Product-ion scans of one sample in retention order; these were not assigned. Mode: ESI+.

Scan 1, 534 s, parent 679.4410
221.1467 ... 100%
376.8892 ... 81%
596.9462 ... 67%
656.6738 ... 61%
365.0564 ... 51%
189.0952 ... 49%
515.2773 ... 49%
326.2414 ... 44%
435.1995 ... 44%
492.0136 ... 44%
548.0026 ... 42%
313.1801 ... 40%
500.1313 ... 39%
527.9388 ... 39%

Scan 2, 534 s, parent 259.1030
199.1126 ... 100%
181.1046 ... 63%
155.0884 ... 59%
155.0812 ... 49%
129.0665 ... 46%
171.1178 ... 35%
115.0565 ... 23%
143.0914 ... 22%
129.0755 ... 21%
156.0985 ... 20%
181.0925 ... 16%
133.0999 ... 14%
112.0104 ... 13%
157.1037 ... 13%

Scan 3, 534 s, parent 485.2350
445.2489 ... 100%
103.0472 ... 98%
285.1147 ... 89%
147.0797 ... 80%
362.1535 ... 80%
464.2998 ... 72%
393.0965 ... 59%
385.8324 ... 56%
418.2498 ... 56%
224.1687 ... 54%
215.1328 ... 52%
296.1874 ... 52%
375.1169 ... 52%
425.3035 ... 52%

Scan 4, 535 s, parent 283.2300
113.0253 ... 100%
283.2259 ... 46%
266.1936 ... 31%
185.1320 ... 13%
243.1430 ... 12%
109.1025 ... 11%
159.1119 ... 10%
136.1206 ... 10%
186.1076 ... 9%
241.1539 ... 9%
121.1026 ... 8%
131.0560 ... 8%
98.9816 ... 8%
253.1639 ... 8%

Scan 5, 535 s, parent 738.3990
738.4083 ... 100%
426.1300 ... 2%
543.3095 ... 2%
727.8355 ... 1%
571.8851 ... 1%
681.3724 ... 1%
604.2949 ... 1%
647.6193 ... 1%
362.1483 ... 1%
187.1528 ... 1%
554.2597 ... 1%
553.6746 ... 1%
89.0660 ... 1%
454.1991 ... 1%

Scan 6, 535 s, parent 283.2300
283.2289 ... 100%
113.0228 ... 63%
113.0306 ... 32%
266.1895 ... 27%
228.1667 ... 21%
251.0861 ... 20%
95.0886 ... 20%
169.1016 ... 20%
198.1288 ... 19%
96.0921 ... 17%
199.1393 ... 16%
198.1042 ... 15%
229.1522 ... 15%
55.0541 ... 14%

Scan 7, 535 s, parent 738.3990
543.7183 ... 100%
221.1504 ... 90%
424.8301 ... 80%
133.0881 ... 77%
324.0855 ... 66%
658.8038 ... 59%
102.0676 ... 56%
206.1284 ... 56%
718.6893 ... 52%
609.3502 ... 49%
105.0829 ... 43%
433.2916 ... 43%
569.7564 ... 41%
588.3360 ... 38%

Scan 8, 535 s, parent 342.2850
145.0989 ... 100%
301.0773 ... 89%
302.0873 ... 82%
91.0597 ... 66%
301.0680 ... 62%
214.1700 ... 58%
127.0645 ... 46%
173.1281 ... 45%
307.2176 ... 42%
113.0037 ... 40%
240.1266 ... 40%
200.0715 ... 38%
155.0515 ... 37%
232.0993 ... 37%

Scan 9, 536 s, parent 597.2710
210.0875 ... 100%
309.1321 ... 26%
110.0335 ... 19%
311.1450 ... 12%
497.2310 ... 7%
576.3168 ... 6%
196.1325 ... 6%
310.1360 ... 6%
110.0407 ... 6%
211.0948 ... 6%
411.2046 ... 5%
311.1642 ... 4%
123.0389 ... 4%
411.1865 ... 3%

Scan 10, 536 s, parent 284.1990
113.0237 ... 100%
199.1366 ... 48%
198.1332 ... 26%
198.1253 ... 25%
189.0937 ... 25%
266.1920 ... 21%
184.1206 ... 20%
211.1236 ... 20%
109.1044 ... 19%
217.1212 ... 17%
175.0694 ... 16%
199.1267 ... 16%
152.0683 ... 15%
172.1118 ... 13%

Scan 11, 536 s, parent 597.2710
210.0865 ... 100%
309.1291 ... 23%
311.1517 ... 18%
309.1480 ... 9%
211.0926 ... 8%
161.1400 ... 7%
110.0314 ... 6%
123.0396 ... 3%
497.2184 ... 3%
310.1478 ... 3%
310.1319 ... 3%
333.2185 ... 3%
312.1594 ... 2%
123.0456 ... 2%

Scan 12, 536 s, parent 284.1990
198.1295 ... 100%
199.1356 ... 87%
229.1267 ... 68%
157.1044 ... 47%
113.0278 ... 44%
198.1220 ... 41%
284.2002 ... 38%
175.0792 ... 38%
189.0944 ... 35%
112.0489 ... 25%
185.1285 ... 23%
266.1876 ... 22%
85.0326 ... 21%
170.1071 ... 20%

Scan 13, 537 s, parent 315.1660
189.0924 ... 100%
229.1226 ... 54%
285.1863 ... 36%
175.0771 ... 21%
185.1343 ... 11%
267.1761 ... 11%
217.1240 ... 9%
171.0794 ... 9%
203.1044 ... 9%
190.0928 ... 8%
211.1139 ... 8%
286.1920 ... 6%
197.0948 ... 6%
171.0863 ... 6%

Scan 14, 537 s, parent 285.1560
189.0935 ... 100%
229.1232 ... 28%
267.1757 ... 24%
175.0748 ... 20%
157.1057 ... 18%
171.0895 ... 17%
185.1331 ... 12%
193.1051 ... 11%
156.0928 ... 10%
203.1089 ... 10%
142.0767 ... 9%
217.1301 ... 9%
211.1124 ... 8%
175.0849 ... 7%

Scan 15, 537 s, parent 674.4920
117.0917 ... 100%
175.1330 ... 75%
117.0976 ... 37%
233.1897 ... 22%
593.3416 ... 19%
175.1451 ... 18%
59.0487 ... 17%
193.0557 ... 16%
291.2230 ... 15%
570.4264 ... 15%
233.1710 ... 11%
219.8445 ... 11%
291.2094 ... 10%
176.1317 ... 9%

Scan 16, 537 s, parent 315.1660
189.0927 ... 100%
229.1241 ... 42%
285.1857 ... 39%
175.0762 ... 16%
171.0810 ... 16%
267.1740 ... 12%
185.1346 ... 7%
203.1084 ... 7%
217.1226 ... 7%
211.1145 ... 6%
190.0950 ... 6%
286.1971 ... 6%
157.1013 ... 5%
171.1189 ... 5%

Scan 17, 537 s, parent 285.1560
189.0915 ... 100%
229.1230 ... 32%
267.1758 ... 26%
175.0757 ... 26%
185.1353 ... 24%
171.0768 ... 19%
229.1372 ... 17%
203.1093 ... 17%
211.1130 ... 16%
197.0997 ... 15%
171.0866 ... 14%
143.0833 ... 13%
217.1245 ... 12%
142.0743 ... 9%

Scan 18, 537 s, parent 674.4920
117.0931 ... 100%
175.1346 ... 72%
233.1742 ... 23%
291.2229 ... 17%
115.0725 ... 14%
349.2545 ... 11%
647.3438 ... 9%
59.0473 ... 8%
630.1035 ... 6%
101.0973 ... 6%
115.0854 ... 6%
176.1335 ... 5%
118.0929 ... 5%
157.1341 ... 5%

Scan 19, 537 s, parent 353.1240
237.1073 ... 100%
247.2011 ... 95%
125.1013 ... 93%
91.0529 ... 88%
269.2139 ... 74%
166.0954 ... 69%
266.1794 ... 69%
150.0879 ... 67%
265.1014 ... 67%
103.0746 ... 64%
139.0604 ... 62%
175.1519 ... 62%
276.1432 ... 62%
311.1982 ... 62%

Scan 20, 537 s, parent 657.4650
117.0914 ... 100%
175.1355 ... 59%
117.0983 ... 32%
59.0474 ... 19%
343.2310 ... 15%
636.3444 ... 12%
59.0526 ... 11%
233.1727 ... 11%
420.3288 ... 10%
338.1937 ... 10%
611.3376 ... 8%
617.2527 ... 8%
344.2308 ... 7%
347.1919 ... 7%

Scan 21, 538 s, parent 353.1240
332.2042 ... 100%
254.1069 ... 92%
220.1797 ... 56%
317.2258 ... 54%
153.0563 ... 51%
235.1317 ... 51%
272.0993 ... 46%
319.0815 ... 45%
138.0683 ... 44%
124.0345 ... 42%
268.0013 ... 42%
119.0890 ... 39%
110.9854 ... 38%
126.0983 ... 38%

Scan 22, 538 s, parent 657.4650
117.0913 ... 100%
343.2234 ... 14%
175.1522 ... 14%
233.1776 ... 13%
175.1365 ... 10%
115.0752 ... 7%
444.0141 ... 7%
640.2988 ... 6%
175.1163 ... 5%
373.1693 ... 4%
176.1431 ... 4%
343.1369 ... 4%
493.5365 ... 4%
528.1427 ... 4%

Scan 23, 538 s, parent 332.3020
240.2689 ... 100%
91.0544 ... 77%
241.2720 ... 9%
92.0585 ... 3%
58.0655 ... 3%

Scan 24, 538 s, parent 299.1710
281.1903 ... 100%
225.1292 ... 32%
211.1122 ... 22%
213.1287 ... 9%
282.2025 ... 8%
226.1337 ... 6%
185.1023 ... 6%
197.0935 ... 5%
282.1923 ... 4%
185.0946 ... 4%
207.1270 ... 3%
251.1440 ... 3%
212.1158 ... 3%
198.1138 ... 3%

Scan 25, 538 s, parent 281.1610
225.1310 ... 100%
211.1127 ... 70%
185.0967 ... 35%
226.1355 ... 34%
213.1285 ... 28%
231.2144 ... 27%
212.1161 ... 26%
225.1208 ... 26%
251.1481 ... 24%
210.1038 ... 22%
134.0991 ... 20%
211.1237 ... 18%
221.1296 ... 18%
196.0966 ... 16%

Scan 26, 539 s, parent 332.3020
240.2690 ... 100%
91.0548 ... 84%
241.2725 ... 12%
92.0589 ... 3%
58.0662 ... 2%

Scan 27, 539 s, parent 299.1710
281.1912 ... 100%
225.1272 ... 31%
211.1121 ... 22%
282.1992 ... 21%
197.0997 ... 8%
213.1282 ... 5%
226.1346 ... 4%
223.1582 ... 4%
207.1172 ... 4%
185.1077 ... 4%
199.1192 ... 3%
171.0774 ... 3%
155.0862 ... 3%
211.1268 ... 3%

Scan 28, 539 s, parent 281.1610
211.1109 ... 100%
225.1253 ... 84%
221.1429 ... 40%
207.1196 ... 33%
185.1021 ... 22%
182.1128 ... 20%
81.0778 ... 19%
211.1253 ... 17%
95.0853 ... 15%
196.0859 ... 15%
121.1004 ... 15%
161.1360 ... 14%
161.1445 ... 14%
179.0899 ... 14%

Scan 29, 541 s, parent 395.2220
309.1837 ... 100%
205.0700 ... 75%
137.1360 ... 64%
161.1110 ... 64%
395.2269 ... 61%
216.0465 ... 59%
129.1061 ... 52%
289.0884 ... 49%
303.0923 ... 49%
263.1330 ... 44%
332.1564 ... 43%
333.2748 ... 43%
145.1083 ... 41%
207.0968 ... 41%

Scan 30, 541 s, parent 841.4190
841.4210 ... 100%
470.8633 ... 2%
423.2153 ... 1%
795.8712 ... 1%
821.1157 ... 1%
489.0467 ... 1%
759.2744 ... 1%
177.1200 ... 1%
158.1152 ... 1%
627.1949 ... 1%
726.8964 ... 1%
805.3727 ... 1%
757.3203 ... 1%
717.9901 ... 1%

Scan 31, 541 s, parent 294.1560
220.1159 ... 100%
280.1389 ... 87%
208.1171 ... 82%
137.0581 ... 81%
131.0886 ... 80%
217.1043 ... 77%
220.1255 ... 76%
226.1180 ... 71%
151.0795 ... 67%
109.1032 ... 63%
165.0954 ... 63%
175.1163 ... 63%
107.0861 ... 61%
244.2345 ... 59%

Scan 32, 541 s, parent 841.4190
841.4144 ... 100%
806.4507 ... 7%
409.1526 ... 5%
837.1525 ... 3%
460.3121 ... 3%
130.1302 ... 3%
562.6042 ... 3%
802.3891 ... 3%
667.4101 ... 3%
611.8323 ... 3%
558.0623 ... 2%
217.1545 ... 2%
581.3525 ... 2%
505.3013 ... 2%

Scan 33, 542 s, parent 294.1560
276.1732 ... 100%
220.1155 ... 86%
226.1257 ... 75%
107.0875 ... 68%
81.0689 ... 57%
137.0912 ... 49%
236.1428 ... 47%
224.1405 ... 42%
145.1106 ... 38%
119.0828 ... 37%
133.1021 ... 37%
149.1381 ... 37%
142.0749 ... 35%
121.1035 ... 34%

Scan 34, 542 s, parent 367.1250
198.9688 ... 100%
327.1558 ... 81%
116.0601 ... 54%
353.0830 ... 39%
206.1662 ... 35%
225.0186 ... 28%
134.1023 ... 27%
310.2115 ... 27%
163.1343 ... 26%
204.1085 ... 26%
123.0855 ... 25%
279.1296 ... 25%
281.1512 ... 25%
186.9818 ... 23%

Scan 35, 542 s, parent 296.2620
95.0855 ... 100%
149.1330 ... 82%
109.1042 ... 82%
211.1271 ... 78%
121.1059 ... 78%
96.0904 ... 53%
71.0901 ... 48%
95.0906 ... 43%
109.1086 ... 42%
169.1006 ... 39%
69.0725 ... 38%
159.1201 ... 35%
213.0984 ... 35%
265.1008 ... 35%

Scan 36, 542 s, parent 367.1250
251.1438 ... 100%
181.0702 ... 79%
136.9415 ... 56%
294.3097 ... 52%
198.9635 ... 50%
327.0977 ... 48%
327.1629 ... 47%
307.1539 ... 46%
327.1530 ... 44%
289.1552 ... 43%
151.0760 ... 40%
179.1069 ... 40%
216.1491 ... 40%
251.1273 ... 34%

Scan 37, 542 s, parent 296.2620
95.0884 ... 100%
109.1054 ... 61%
93.0726 ... 43%
139.1094 ... 40%
91.0596 ... 39%
122.1092 ... 37%
269.1874 ... 37%
84.9614 ... 31%
186.9314 ... 30%
226.1617 ... 30%
113.0629 ... 28%
123.1127 ... 27%
227.1081 ... 27%
227.1424 ... 27%

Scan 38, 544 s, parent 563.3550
253.0941 ... 100%
500.2926 ... 98%
277.9120 ... 93%
362.7744 ... 84%
506.9951 ... 84%
273.1038 ... 82%
522.2243 ... 82%
149.0320 ... 75%
341.3647 ... 75%
426.3184 ... 75%
522.7814 ... 75%
279.2028 ... 61%
367.1688 ... 61%
408.4225 ... 61%

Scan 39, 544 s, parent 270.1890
171.1070 ... 100%
270.1862 ... 49%
185.1268 ... 45%
95.0902 ... 44%
109.1026 ... 35%
184.1224 ... 35%
214.1293 ... 35%
172.0793 ... 34%
200.1203 ... 31%
252.1711 ... 30%
235.1611 ... 29%
107.0871 ... 27%
222.1360 ... 26%
201.1252 ... 25%

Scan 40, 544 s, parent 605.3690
584.7913 ... 100%
369.1702 ... 92%
569.3622 ... 72%
411.2575 ... 67%
588.3222 ... 66%
356.1500 ... 64%
253.1923 ... 51%
308.0675 ... 46%
323.2305 ... 46%
502.3122 ... 46%
566.0395 ... 43%
149.0301 ... 41%
283.1728 ... 39%
406.2951 ... 39%

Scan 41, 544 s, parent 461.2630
379.1074 ... 100%
213.1686 ... 77%
210.9180 ... 73%
210.9266 ... 72%
307.2044 ... 57%
451.2682 ... 44%
289.1866 ... 43%
361.1255 ... 41%
302.0833 ... 39%
335.1830 ... 36%
444.3264 ... 36%
426.3189 ... 32%
443.2936 ... 30%
444.1933 ... 29%

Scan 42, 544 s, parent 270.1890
200.1042 ... 100%
171.1060 ... 96%
214.1208 ... 81%
184.1128 ... 61%
145.0905 ... 57%
169.1051 ... 55%
255.1115 ... 47%
155.0998 ... 45%
252.1713 ... 42%
109.1032 ... 38%
200.1134 ... 34%
121.1036 ... 33%
134.0666 ... 30%
91.0543 ... 29%

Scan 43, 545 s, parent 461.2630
379.1098 ... 100%
210.9211 ... 69%
212.9166 ... 40%
149.1407 ... 38%
193.0594 ... 32%
443.2327 ... 27%
121.0670 ... 25%
371.3643 ... 23%
137.0060 ... 23%
169.1088 ... 21%
425.1907 ... 21%
300.1421 ... 21%
380.1245 ... 21%
403.2934 ... 21%

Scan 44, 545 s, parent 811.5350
811.5394 ... 100%
683.3724 ... 3%
466.8050 ... 3%
266.2389 ... 2%
801.7542 ... 2%
783.3550 ... 2%
798.3983 ... 2%
692.2532 ... 2%
540.2723 ... 2%
651.3706 ... 2%
774.7955 ... 2%
459.4042 ... 1%
715.8429 ... 1%
483.2680 ... 1%

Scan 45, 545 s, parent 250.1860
221.1245 ... 100%
93.0726 ... 56%
209.0995 ... 34%
121.1020 ... 34%
132.1116 ... 30%
91.0570 ... 28%
151.0121 ... 28%
147.1152 ... 27%
125.9946 ... 24%
238.1398 ... 21%
220.1234 ... 20%
134.0948 ... 19%
208.0943 ... 18%
220.1678 ... 18%

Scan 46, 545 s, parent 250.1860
221.1221 ... 100%
109.0693 ... 50%
145.1025 ... 44%
93.0477 ... 43%
126.0941 ... 32%
123.1142 ... 32%
107.0837 ... 28%
163.1135 ... 26%
107.0900 ... 25%
119.0809 ... 24%
135.0790 ... 24%
149.9170 ... 24%
108.0934 ... 22%
110.0346 ... 21%

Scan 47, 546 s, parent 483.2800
361.1348 ... 100%
302.2254 ... 42%
343.1791 ... 29%
95.0927 ... 26%
361.1563 ... 20%
423.3801 ... 19%
361.1919 ... 18%
312.1017 ... 17%
226.1618 ... 15%
242.0922 ... 14%
284.1704 ... 14%
263.2375 ... 14%
442.7461 ... 14%
207.1401 ... 12%

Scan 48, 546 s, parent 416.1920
334.8389 ... 100%
227.2251 ... 55%
376.2186 ... 46%
289.8403 ... 41%
329.9487 ... 40%
219.1055 ... 38%
258.8228 ... 38%
214.8708 ... 36%
335.1694 ... 36%
177.0601 ... 35%
375.2314 ... 35%
281.1877 ... 34%
270.9824 ... 32%
293.1472 ... 29%

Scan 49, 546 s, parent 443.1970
324.3245 ... 100%
325.3230 ... 12%
325.3358 ... 12%
255.1279 ... 4%
402.2038 ... 4%
325.3527 ... 3%
229.0887 ... 3%
383.2526 ... 3%
290.2250 ... 3%
355.2012 ... 3%
173.0651 ... 3%
395.2914 ... 3%
210.1156 ... 3%
361.1404 ... 3%

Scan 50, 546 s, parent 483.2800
361.1429 ... 100%
331.1533 ... 35%
362.1456 ... 34%
357.1458 ... 30%
195.1285 ... 25%
258.1430 ... 22%
329.1365 ... 22%
465.3045 ... 19%
371.1851 ... 17%
402.1194 ... 17%
382.2880 ... 16%
443.2657 ... 16%
207.0711 ... 14%
213.0828 ... 14%

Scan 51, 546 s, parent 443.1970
324.3296 ... 100%
325.3255 ... 10%
361.1365 ... 6%
403.1429 ... 5%
135.1175 ... 4%
192.9541 ... 4%
107.0892 ... 4%
293.2032 ... 4%
174.9423 ... 3%
307.1588 ... 3%
361.1241 ... 3%
319.1833 ... 3%
400.1930 ... 3%
315.1902 ... 3%

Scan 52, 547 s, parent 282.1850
109.0990 ... 100%
107.0891 ... 94%
213.0939 ... 74%
134.0961 ... 68%
93.0664 ... 65%
212.1168 ... 63%
149.1321 ... 55%
123.1196 ... 48%
163.1136 ... 42%
265.1395 ... 42%
211.0639 ... 41%
157.1033 ... 39%
183.1166 ... 39%
143.0818 ... 38%

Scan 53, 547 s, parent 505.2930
447.2502 ... 100%
257.1545 ... 84%
279.1774 ... 84%
349.1484 ... 80%
379.1901 ... 74%
135.0770 ... 70%
401.9873 ... 62%
300.1611 ... 56%
392.0636 ... 56%
220.1045 ... 54%
264.1056 ... 52%
322.1684 ... 50%
173.1297 ... 48%
204.0200 ... 48%

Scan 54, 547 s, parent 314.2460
274.2129 ... 100%
242.2133 ... 59%
139.0729 ... 55%
230.1470 ... 54%
281.0480 ... 49%
311.7683 ... 48%
117.0710 ... 39%
133.1093 ... 39%
124.0883 ... 37%
228.1693 ... 37%
113.1026 ... 35%
143.0855 ... 35%
184.8926 ... 35%
242.1287 ... 35%

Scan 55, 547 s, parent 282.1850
212.1178 ... 100%
282.1875 ... 41%
213.0942 ... 34%
226.1368 ... 28%
211.1154 ... 25%
199.0763 ... 24%
91.0609 ... 16%
109.1004 ... 16%
140.0667 ... 16%
134.1004 ... 14%
169.1108 ... 14%
95.0852 ... 12%
121.1124 ... 11%
211.1364 ... 11%

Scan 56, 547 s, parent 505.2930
298.2080 ... 100%
420.8539 ... 65%
405.2570 ... 62%
207.0678 ... 45%
331.2132 ... 43%
464.3070 ... 43%
117.0901 ... 42%
337.1831 ... 41%
325.1331 ... 40%
225.1694 ... 35%
203.0326 ... 33%
176.1532 ... 28%
250.2175 ... 28%
95.0913 ... 27%

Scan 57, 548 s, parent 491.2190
383.1951 ... 100%
410.1307 ... 82%
383.1810 ... 58%
323.1712 ... 20%
381.9906 ... 18%
178.1399 ... 18%
232.0809 ... 18%
89.0629 ... 16%
343.1060 ... 15%
428.1466 ... 15%
173.1003 ... 14%
81.0739 ... 13%
268.9873 ... 13%
118.9933 ... 11%

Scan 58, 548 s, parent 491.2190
383.1862 ... 100%
410.1281 ... 48%
369.1053 ... 47%
383.1686 ... 21%
384.1898 ... 19%
389.0821 ... 17%
455.2878 ... 16%
409.0832 ... 16%
311.0375 ... 15%
455.3376 ... 14%
384.1775 ... 13%
469.7814 ... 12%
109.0582 ... 12%
473.2377 ... 12%

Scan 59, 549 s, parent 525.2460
210.0871 ... 100%
309.1339 ... 13%
311.1447 ... 8%
110.0322 ... 7%
138.0665 ... 6%
110.0385 ... 5%
211.0884 ... 5%
123.0411 ... 4%
238.1196 ... 3%
238.1294 ... 3%
211.0991 ... 2%
310.1381 ... 2%

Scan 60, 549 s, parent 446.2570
246.1555 ... 100%
327.2099 ... 77%
400.2023 ... 68%
359.2506 ... 62%
301.2287 ... 59%
321.1230 ... 59%
327.1729 ... 59%
121.1023 ... 56%
379.2348 ... 55%
247.0845 ... 50%
315.1757 ... 48%
386.2436 ... 48%
187.1095 ... 47%
253.1720 ... 47%

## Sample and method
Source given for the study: cover crops
Preparation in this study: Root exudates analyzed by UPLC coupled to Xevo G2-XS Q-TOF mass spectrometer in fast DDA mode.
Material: root exudate
Dataset: CoverCrop RootExudates LCMS/MS DDA
